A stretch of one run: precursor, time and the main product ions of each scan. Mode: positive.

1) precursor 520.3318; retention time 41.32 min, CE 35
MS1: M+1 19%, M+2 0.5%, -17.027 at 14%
504.166 (100)

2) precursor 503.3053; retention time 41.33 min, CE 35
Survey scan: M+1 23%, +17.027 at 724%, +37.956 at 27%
177.014 (100)
220.989 (48)
255.215 (82)
264.964 (34)
309.065 (36)
353.102 (23)
397.124 (35)
415.250 (46)
459.253 (93)
485.042 (21)

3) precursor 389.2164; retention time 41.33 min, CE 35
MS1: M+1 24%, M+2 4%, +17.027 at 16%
149.171 (26)
163.105 (35)
188.969 (34)
227.135 (29)
268.983 (29)
345.171 (49)
353.201 (64)
357.299 (34)
371.122 (100)
372.409 (43)

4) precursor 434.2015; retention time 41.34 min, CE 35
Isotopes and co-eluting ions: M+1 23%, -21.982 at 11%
259.000 (30)
272.257 (33)
301.257 (35)
377.272 (97)
390.147 (40)
391.293 (71)
415.332 (100)
416.274 (54)
417.352 (34)
425.348 (39)

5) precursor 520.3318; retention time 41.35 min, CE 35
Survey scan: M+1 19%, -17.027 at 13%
504.158 (100)

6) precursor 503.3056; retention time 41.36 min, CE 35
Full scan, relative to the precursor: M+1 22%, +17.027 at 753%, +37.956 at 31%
177.013 (100)
221.059 (50)
255.177 (86)
265.138 (31)
309.204 (44)
371.214 (26)
397.256 (30)
415.292 (54)
459.285 (96)
485.232 (27)

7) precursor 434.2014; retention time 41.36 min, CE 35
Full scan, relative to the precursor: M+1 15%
161.077 (18)
171.125 (80)
189.012 (49)
255.200 (69)
285.087 (85)
294.939 (28)
345.338 (22)
390.961 (30)
416.249 (100)
416.903 (20)

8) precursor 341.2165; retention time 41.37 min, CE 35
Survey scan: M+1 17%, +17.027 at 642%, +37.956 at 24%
103.017 (54)
133.044 (54)
146.985 (100)
176.980 (47)
206.998 (42)
208.103 (85)
221.137 (15)
253.140 (35)
297.162 (20)
304.827 (17)

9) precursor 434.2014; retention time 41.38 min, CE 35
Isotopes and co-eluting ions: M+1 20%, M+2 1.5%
132.944 (12)
201.054 (15)
219.065 (21)
254.765 (39)
258.288 (29)
258.952 (16)
284.962 (96)
294.870 (100)
398.296 (13)
416.226 (54)

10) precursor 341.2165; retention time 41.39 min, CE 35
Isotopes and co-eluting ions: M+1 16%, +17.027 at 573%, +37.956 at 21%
103.061 (46)
133.009 (56)
147.039 (100)
176.953 (40)
190.939 (12)
207.018 (39)
208.094 (51)
221.040 (18)
253.128 (24)
297.158 (18)

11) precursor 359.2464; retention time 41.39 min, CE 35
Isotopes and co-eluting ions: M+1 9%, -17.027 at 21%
342.131 (100)

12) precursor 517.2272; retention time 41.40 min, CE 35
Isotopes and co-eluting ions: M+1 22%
223.062 (7)
355.195 (4)
385.096 (100)
499.211 (6)

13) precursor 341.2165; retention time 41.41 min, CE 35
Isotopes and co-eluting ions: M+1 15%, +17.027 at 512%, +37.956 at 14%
103.015 (47)
132.998 (53)
146.941 (100)
177.064 (47)
207.104 (18)
208.113 (39)
220.915 (21)
253.158 (32)
297.168 (21)
323.199 (10)

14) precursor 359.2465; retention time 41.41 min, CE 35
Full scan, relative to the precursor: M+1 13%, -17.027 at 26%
341.633 (21)
342.322 (100)

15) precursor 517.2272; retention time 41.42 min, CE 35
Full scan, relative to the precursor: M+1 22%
223.117 (9)
355.112 (8)
385.132 (100)
499.149 (7)

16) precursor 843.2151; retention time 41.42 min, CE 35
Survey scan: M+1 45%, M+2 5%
286.047 (11)
301.144 (100)
463.081 (44)
549.164 (38)
595.183 (4)
624.997 (5)
680.674 (5)
681.287 (40)
711.134 (52)
757.017 (12)

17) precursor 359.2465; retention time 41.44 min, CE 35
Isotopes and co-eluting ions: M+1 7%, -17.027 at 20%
342.127 (100)

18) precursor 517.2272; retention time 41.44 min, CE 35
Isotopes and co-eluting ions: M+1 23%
223.103 (6)
355.230 (5)
385.170 (100)
499.147 (6)

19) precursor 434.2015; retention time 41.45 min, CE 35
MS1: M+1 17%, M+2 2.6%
227.122 (5)
271.081 (3)
273.141 (4)
349.199 (11)
391.094 (100)
417.106 (9)

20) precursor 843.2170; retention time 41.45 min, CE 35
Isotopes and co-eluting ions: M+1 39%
258.128 (5)
286.159 (11)
301.121 (100)
463.057 (45)
549.118 (35)
625.186 (6)
667.163 (5)
681.185 (48)
711.126 (51)
756.991 (9)

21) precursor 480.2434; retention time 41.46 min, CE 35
151.000 (11)
168.980 (10)
301.064 (100)
305.179 (11)
318.236 (13)
330.681 (38)
359.272 (14)
408.369 (8)
444.130 (11)
462.333 (46)

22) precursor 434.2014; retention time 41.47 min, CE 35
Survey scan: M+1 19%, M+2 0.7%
226.999 (6)
255.034 (6)
256.010 (7)
258.972 (6)
285.045 (7)
285.986 (8)
295.135 (6)
349.194 (12)
391.151 (100)
417.224 (10)

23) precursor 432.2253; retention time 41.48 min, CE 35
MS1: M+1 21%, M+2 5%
183.994 (37)
251.824 (33)
264.256 (33)
270.248 (45)
295.905 (33)
379.034 (43)
386.089 (88)
388.258 (43)
396.332 (53)
397.054 (100)

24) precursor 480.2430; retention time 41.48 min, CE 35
151.012 (18)
169.021 (21)
259.037 (10)
301.121 (100)
305.088 (17)
317.943 (11)
330.676 (41)
423.279 (16)
462.208 (59)
463.339 (12)

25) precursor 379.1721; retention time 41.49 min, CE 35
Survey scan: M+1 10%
146.922 (14)
191.044 (11)
203.121 (26)
248.971 (24)
257.201 (16)
317.380 (12)
335.178 (29)
351.172 (26)
360.240 (30)
361.243 (100)

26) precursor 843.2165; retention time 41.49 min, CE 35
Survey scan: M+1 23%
258.078 (6)
286.041 (13)
301.051 (100)
463.043 (48)
549.099 (41)
625.022 (6)
667.009 (5)
681.058 (50)
711.156 (56)
756.994 (11)

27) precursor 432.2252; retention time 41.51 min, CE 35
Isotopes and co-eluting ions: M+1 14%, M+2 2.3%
184.111 (12)
358.363 (12)
372.048 (14)
376.128 (12)
379.070 (100)
388.029 (39)
396.403 (72)
397.212 (31)
414.342 (56)
415.385 (12)

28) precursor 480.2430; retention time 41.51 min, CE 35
151.024 (28)
168.977 (23)
300.997 (100)
305.152 (31)
318.020 (16)
331.293 (11)
347.259 (9)
423.277 (11)
462.271 (55)
471.440 (7)

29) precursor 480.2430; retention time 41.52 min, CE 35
302.135 (13)
303.055 (10)
318.875 (6)
332.699 (10)
407.707 (10)
424.224 (8)
446.437 (8)
464.156 (100)
465.221 (37)
473.022 (13)

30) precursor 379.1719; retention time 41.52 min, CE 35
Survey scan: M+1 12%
145.072 (28)
147.048 (65)
191.143 (18)
203.067 (100)
247.101 (21)
249.007 (32)
335.119 (15)
336.931 (23)
351.007 (28)
361.180 (51)

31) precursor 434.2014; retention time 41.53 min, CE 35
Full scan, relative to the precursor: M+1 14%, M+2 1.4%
241.010 (15)
248.944 (15)
259.889 (11)
286.994 (10)
297.023 (13)
315.314 (11)
370.337 (10)
392.255 (9)
418.297 (20)
419.268 (100)

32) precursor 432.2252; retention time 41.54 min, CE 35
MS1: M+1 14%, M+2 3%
379.016 (100)
395.472 (3)
396.275 (12)
397.011 (93)
414.280 (4)
415.297 (3)

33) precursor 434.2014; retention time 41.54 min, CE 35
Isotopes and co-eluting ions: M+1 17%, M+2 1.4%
248.887 (32)
256.966 (19)
284.054 (24)
285.912 (22)
286.999 (37)
295.965 (21)
296.839 (27)
315.319 (17)
418.309 (40)
419.321 (100)

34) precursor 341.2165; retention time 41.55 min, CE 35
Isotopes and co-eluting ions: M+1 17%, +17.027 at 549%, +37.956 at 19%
103.016 (46)
132.934 (85)
134.100 (38)
147.095 (100)
148.020 (46)
178.027 (42)
221.939 (32)
254.147 (38)
298.055 (33)
323.910 (29)

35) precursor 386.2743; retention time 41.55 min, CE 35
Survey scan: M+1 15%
132.998 (4)
146.959 (3)
223.080 (6)
224.173 (12)
341.173 (100)

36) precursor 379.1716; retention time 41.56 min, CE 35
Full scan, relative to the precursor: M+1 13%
144.993 (38)
147.038 (61)
160.881 (23)
191.078 (42)
203.030 (94)
247.052 (28)
249.013 (81)
337.218 (21)
351.207 (35)
361.135 (100)

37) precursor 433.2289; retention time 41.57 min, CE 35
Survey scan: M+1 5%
216.967 (13)
229.232 (44)
252.893 (19)
271.300 (28)
317.336 (40)
327.112 (20)
343.078 (12)
398.133 (27)
415.272 (100)
418.351 (14)

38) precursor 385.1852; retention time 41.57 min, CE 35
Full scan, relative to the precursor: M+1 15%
205.073 (5)
223.073 (100)

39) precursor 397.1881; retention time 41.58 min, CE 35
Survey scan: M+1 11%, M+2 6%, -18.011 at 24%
188.935 (9)
203.098 (17)
213.058 (10)
257.310 (11)
259.134 (9)
337.329 (10)
354.242 (9)
367.288 (12)
369.370 (14)
379.166 (100)

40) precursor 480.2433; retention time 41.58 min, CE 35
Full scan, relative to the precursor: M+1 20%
242.197 (4)
300.969 (14)
302.198 (10)
319.245 (6)
423.248 (6)
437.206 (5)
445.143 (7)
463.102 (100)
463.845 (5)
472.217 (5)

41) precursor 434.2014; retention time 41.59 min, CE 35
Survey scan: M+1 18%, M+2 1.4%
248.914 (21)
255.905 (12)
285.106 (12)
286.067 (17)
294.917 (13)
295.983 (22)
296.904 (14)
400.899 (14)
418.112 (17)
419.223 (100)

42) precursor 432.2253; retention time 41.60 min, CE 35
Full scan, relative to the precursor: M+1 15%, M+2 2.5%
271.030 (63)
312.266 (15)
317.149 (47)
327.191 (16)
357.134 (33)
372.209 (26)
398.150 (18)
405.319 (19)
415.184 (100)
424.275 (20)

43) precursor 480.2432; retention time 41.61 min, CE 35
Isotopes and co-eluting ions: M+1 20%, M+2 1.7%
301.103 (8)
302.167 (15)
349.116 (6)
360.984 (6)
420.199 (9)
423.277 (17)
437.192 (7)
445.156 (8)
463.113 (100)
471.555 (6)

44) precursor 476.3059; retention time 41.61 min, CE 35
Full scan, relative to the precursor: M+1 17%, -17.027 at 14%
385.276 (9)
459.146 (100)

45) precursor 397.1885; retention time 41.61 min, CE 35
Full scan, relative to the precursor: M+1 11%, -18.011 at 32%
235.257 (12)
243.290 (19)
261.023 (14)
270.938 (12)
273.088 (12)
310.354 (14)
313.117 (13)
351.371 (16)
369.044 (20)
379.145 (100)

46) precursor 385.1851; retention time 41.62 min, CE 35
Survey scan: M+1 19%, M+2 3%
223.179 (100)

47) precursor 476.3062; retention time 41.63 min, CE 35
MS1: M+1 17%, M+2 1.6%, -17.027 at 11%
385.278 (10)
459.201 (100)

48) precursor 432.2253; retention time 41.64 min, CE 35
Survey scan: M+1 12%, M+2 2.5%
229.215 (20)
255.072 (53)
271.218 (49)
317.078 (45)
366.818 (40)
370.197 (28)
380.153 (100)
398.305 (66)
415.050 (77)
416.345 (29)

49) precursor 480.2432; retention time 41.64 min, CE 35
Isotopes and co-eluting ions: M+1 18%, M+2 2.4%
296.055 (4)
301.270 (8)
302.190 (11)
319.038 (8)
420.167 (6)
423.392 (8)
445.164 (19)
462.456 (9)
463.157 (100)
471.503 (4)

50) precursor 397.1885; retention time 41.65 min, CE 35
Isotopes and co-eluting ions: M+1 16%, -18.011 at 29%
189.061 (18)
217.108 (28)
235.202 (18)
261.224 (22)
309.183 (20)
347.181 (29)
351.149 (28)
379.080 (100)
380.422 (23)
388.386 (17)

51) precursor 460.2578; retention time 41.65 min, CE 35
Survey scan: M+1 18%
203.042 (4)
378.977 (100)
396.800 (12)
425.274 (5)
442.320 (4)
443.202 (17)

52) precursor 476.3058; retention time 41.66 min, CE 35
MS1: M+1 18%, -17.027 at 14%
385.293 (10)
459.152 (100)

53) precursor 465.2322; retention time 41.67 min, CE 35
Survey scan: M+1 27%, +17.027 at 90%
275.205 (4)
287.131 (4)
301.203 (5)
303.087 (100)
327.125 (7)
369.133 (6)
407.368 (7)
411.052 (4)
429.182 (10)
447.172 (27)

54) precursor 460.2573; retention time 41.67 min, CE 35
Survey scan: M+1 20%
203.047 (4)
379.015 (100)
396.866 (12)
425.207 (4)
442.120 (3)
443.145 (14)

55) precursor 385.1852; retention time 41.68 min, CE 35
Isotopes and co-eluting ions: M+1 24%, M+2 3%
205.081 (5)
223.065 (100)
366.843 (6)

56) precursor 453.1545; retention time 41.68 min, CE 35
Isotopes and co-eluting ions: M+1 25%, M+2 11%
435.125 (100)

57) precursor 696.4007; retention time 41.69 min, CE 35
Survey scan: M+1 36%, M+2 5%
265.042 (3)
517.122 (100)

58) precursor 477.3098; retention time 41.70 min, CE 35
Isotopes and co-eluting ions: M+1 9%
386.297 (7)
460.160 (100)

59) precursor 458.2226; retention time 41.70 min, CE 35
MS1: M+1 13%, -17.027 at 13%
162.914 (16)
264.858 (9)
279.142 (26)
302.686 (18)
321.160 (17)
325.134 (16)
338.720 (100)
414.373 (13)
422.363 (12)
440.169 (39)

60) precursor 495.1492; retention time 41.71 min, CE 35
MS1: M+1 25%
247.135 (25)
319.010 (8)
332.863 (9)
335.124 (16)
437.237 (23)
441.109 (7)
451.315 (30)
459.376 (6)
476.666 (27)
477.312 (100)

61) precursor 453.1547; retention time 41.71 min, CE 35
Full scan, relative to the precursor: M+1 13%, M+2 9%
435.144 (100)

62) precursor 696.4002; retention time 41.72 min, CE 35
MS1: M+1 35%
429.255 (3)
517.136 (100)

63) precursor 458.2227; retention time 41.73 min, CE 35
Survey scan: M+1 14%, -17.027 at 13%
162.969 (15)
264.910 (9)
279.164 (36)
320.299 (15)
320.913 (80)
325.242 (15)
338.962 (100)
414.316 (11)
440.147 (31)
441.118 (14)

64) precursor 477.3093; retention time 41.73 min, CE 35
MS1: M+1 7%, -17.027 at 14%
386.302 (10)
433.120 (5)
459.672 (37)
460.286 (100)

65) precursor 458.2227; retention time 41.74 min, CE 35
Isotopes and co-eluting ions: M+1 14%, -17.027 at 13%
202.999 (4)
378.980 (100)
386.283 (5)
396.931 (11)
425.196 (6)
442.401 (4)
443.206 (8)

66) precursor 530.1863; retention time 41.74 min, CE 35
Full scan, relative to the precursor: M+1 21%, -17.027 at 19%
229.098 (36)
247.129 (100)
433.095 (7)
458.952 (7)
476.867 (18)
494.291 (19)
494.978 (31)
511.254 (7)
512.256 (21)
513.214 (31)

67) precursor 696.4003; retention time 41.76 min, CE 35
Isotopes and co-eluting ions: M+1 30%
429.300 (3)
473.217 (3)
517.150 (100)

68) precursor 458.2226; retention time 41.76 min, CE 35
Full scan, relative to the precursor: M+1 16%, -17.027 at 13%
163.000 (18)
279.093 (41)
320.200 (11)
320.879 (92)
325.134 (22)
338.364 (36)
338.987 (100)
414.256 (21)
440.228 (41)
449.484 (10)

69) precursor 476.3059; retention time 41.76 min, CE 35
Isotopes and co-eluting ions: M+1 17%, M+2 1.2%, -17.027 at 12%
385.396 (3)
386.238 (7)
433.135 (6)
459.368 (17)
460.178 (100)

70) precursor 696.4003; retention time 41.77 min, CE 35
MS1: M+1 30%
517.136 (100)
518.163 (11)

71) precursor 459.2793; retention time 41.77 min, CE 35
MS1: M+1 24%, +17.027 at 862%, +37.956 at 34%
147.031 (18)
177.068 (10)
190.772 (10)
251.128 (11)
320.827 (13)
321.956 (13)
339.017 (20)
339.969 (17)
385.141 (100)
441.182 (18)

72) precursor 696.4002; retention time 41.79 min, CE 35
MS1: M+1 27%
517.182 (100)
518.136 (12)

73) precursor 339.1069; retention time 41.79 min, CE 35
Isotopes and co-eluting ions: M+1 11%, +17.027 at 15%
119.005 (3)
147.041 (100)
321.097 (13)

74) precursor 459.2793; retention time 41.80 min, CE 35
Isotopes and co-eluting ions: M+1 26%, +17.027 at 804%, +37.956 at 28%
147.041 (17)
176.925 (9)
251.163 (9)
320.864 (12)
321.968 (20)
339.146 (17)
339.927 (20)
341.201 (11)
385.176 (100)
441.393 (12)

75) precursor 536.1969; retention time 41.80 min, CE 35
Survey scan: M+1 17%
181.059 (100)
288.157 (13)
321.000 (32)
338.727 (24)
356.240 (18)
359.714 (12)
491.225 (8)
492.264 (33)
500.439 (17)
518.267 (53)

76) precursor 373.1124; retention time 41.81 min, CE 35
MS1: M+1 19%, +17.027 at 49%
177.148 (7)
196.991 (20)
227.065 (24)
257.200 (14)
283.034 (8)
313.101 (10)
327.253 (20)
354.285 (30)
355.178 (100)
359.413 (10)

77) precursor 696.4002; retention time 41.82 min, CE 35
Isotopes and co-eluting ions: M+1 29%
517.151 (100)
518.250 (8)

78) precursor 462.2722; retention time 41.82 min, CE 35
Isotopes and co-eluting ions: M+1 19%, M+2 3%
367.044 (4)
408.458 (9)
409.105 (100)

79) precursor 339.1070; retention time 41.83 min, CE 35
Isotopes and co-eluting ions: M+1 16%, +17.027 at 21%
147.056 (100)
171.048 (4)
279.078 (4)
306.960 (4)
321.196 (14)

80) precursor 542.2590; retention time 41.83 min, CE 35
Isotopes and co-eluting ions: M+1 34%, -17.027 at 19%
327.096 (76)
344.416 (19)
345.056 (100)
361.962 (23)
362.755 (64)
365.150 (14)
366.268 (13)
380.146 (12)
523.239 (46)
524.222 (66)

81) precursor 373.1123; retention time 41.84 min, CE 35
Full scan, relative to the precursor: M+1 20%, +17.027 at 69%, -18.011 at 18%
211.166 (26)
230.192 (24)
313.261 (29)
314.107 (46)
327.218 (21)
336.771 (24)
341.011 (39)
354.224 (25)
355.263 (100)
357.937 (37)

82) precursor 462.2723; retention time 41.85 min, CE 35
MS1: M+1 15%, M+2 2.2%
367.111 (4)
409.035 (100)

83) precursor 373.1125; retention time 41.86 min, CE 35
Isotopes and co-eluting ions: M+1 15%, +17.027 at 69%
188.222 (12)
309.133 (13)
313.223 (38)
325.292 (11)
341.201 (17)
342.920 (18)
346.282 (15)
355.159 (100)
356.224 (18)
358.246 (19)

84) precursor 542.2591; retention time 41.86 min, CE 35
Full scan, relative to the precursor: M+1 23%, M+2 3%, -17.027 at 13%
295.157 (10)
327.137 (82)
344.423 (21)
345.040 (100)
365.257 (7)
366.304 (5)
380.273 (10)
411.305 (6)
523.197 (42)
524.281 (57)

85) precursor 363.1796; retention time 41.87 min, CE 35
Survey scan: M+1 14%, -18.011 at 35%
275.009 (6)
276.063 (6)
293.296 (7)
303.283 (14)
305.249 (7)
316.939 (10)
331.042 (6)
335.273 (14)
345.154 (100)
353.711 (5)

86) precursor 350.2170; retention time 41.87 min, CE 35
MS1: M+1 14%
215.869 (20)
249.101 (8)
257.761 (9)
279.918 (6)
297.263 (6)
319.322 (10)
322.204 (14)
332.150 (100)
335.276 (10)
341.258 (16)

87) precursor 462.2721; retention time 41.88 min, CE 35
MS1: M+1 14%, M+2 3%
367.023 (4)
409.053 (100)

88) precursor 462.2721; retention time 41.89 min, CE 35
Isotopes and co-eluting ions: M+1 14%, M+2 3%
301.171 (64)
409.996 (100)
445.132 (4)

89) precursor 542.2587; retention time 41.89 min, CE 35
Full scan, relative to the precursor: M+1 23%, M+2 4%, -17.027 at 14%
295.135 (12)
327.188 (70)
344.869 (100)
362.665 (63)
365.226 (9)
380.232 (10)
411.378 (9)
523.223 (47)
524.224 (50)
524.901 (6)

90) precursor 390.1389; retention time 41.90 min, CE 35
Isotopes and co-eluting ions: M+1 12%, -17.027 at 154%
127.144 (25)
234.057 (31)
298.676 (29)
317.314 (48)
329.207 (30)
346.169 (36)
358.283 (24)
362.182 (71)
372.714 (100)
374.276 (27)

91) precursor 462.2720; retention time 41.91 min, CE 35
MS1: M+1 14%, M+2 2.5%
301.078 (29)
368.085 (4)
410.042 (100)

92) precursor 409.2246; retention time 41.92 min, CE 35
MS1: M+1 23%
146.930 (100)
191.014 (90)
235.000 (19)
279.230 (10)
321.128 (20)
349.163 (4)
367.164 (24)
377.238 (7)
381.158 (7)
391.383 (15)

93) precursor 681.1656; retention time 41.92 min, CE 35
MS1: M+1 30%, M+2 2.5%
271.062 (77)
433.090 (100)
519.092 (49)
595.095 (54)
637.171 (12)
663.257 (6)

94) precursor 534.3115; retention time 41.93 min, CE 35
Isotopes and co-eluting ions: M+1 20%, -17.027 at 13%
499.140 (10)
517.165 (100)

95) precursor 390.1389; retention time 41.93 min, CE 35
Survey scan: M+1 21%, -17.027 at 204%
193.135 (23)
260.975 (21)
316.251 (23)
317.883 (25)
330.108 (32)
342.361 (61)
346.348 (34)
360.446 (21)
372.122 (100)
373.256 (26)

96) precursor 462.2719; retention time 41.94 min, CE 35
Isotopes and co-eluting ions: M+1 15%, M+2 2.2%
301.059 (9)
368.068 (3)
409.995 (100)

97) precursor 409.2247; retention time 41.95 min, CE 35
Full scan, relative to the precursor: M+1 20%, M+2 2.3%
145.019 (10)
146.914 (93)
189.146 (5)
191.001 (100)
235.049 (16)
279.012 (23)
321.219 (15)
332.885 (7)
367.116 (20)
391.118 (19)

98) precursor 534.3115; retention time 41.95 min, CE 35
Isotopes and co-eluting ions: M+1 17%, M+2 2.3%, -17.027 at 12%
499.142 (9)
517.176 (100)

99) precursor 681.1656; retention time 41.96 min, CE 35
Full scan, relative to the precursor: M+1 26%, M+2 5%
271.116 (76)
433.103 (100)
519.156 (46)
595.067 (52)
637.072 (12)
663.161 (7)

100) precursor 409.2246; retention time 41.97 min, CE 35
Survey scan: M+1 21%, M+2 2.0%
147.019 (100)
190.951 (77)
234.956 (19)
277.031 (5)
278.971 (21)
281.158 (6)
321.022 (22)
365.197 (6)
366.933 (20)
391.218 (4)

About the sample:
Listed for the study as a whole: Petroselinum crispum, blank sample
Instrument: LTQ-FT (Thermo Fisher Scientific)
Sample: tissue: shoot; cultivar: Paramount; organism: Petroselinum crispum; treatment: greenhouse grown
Data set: LC-MS analysis of parsley
Repository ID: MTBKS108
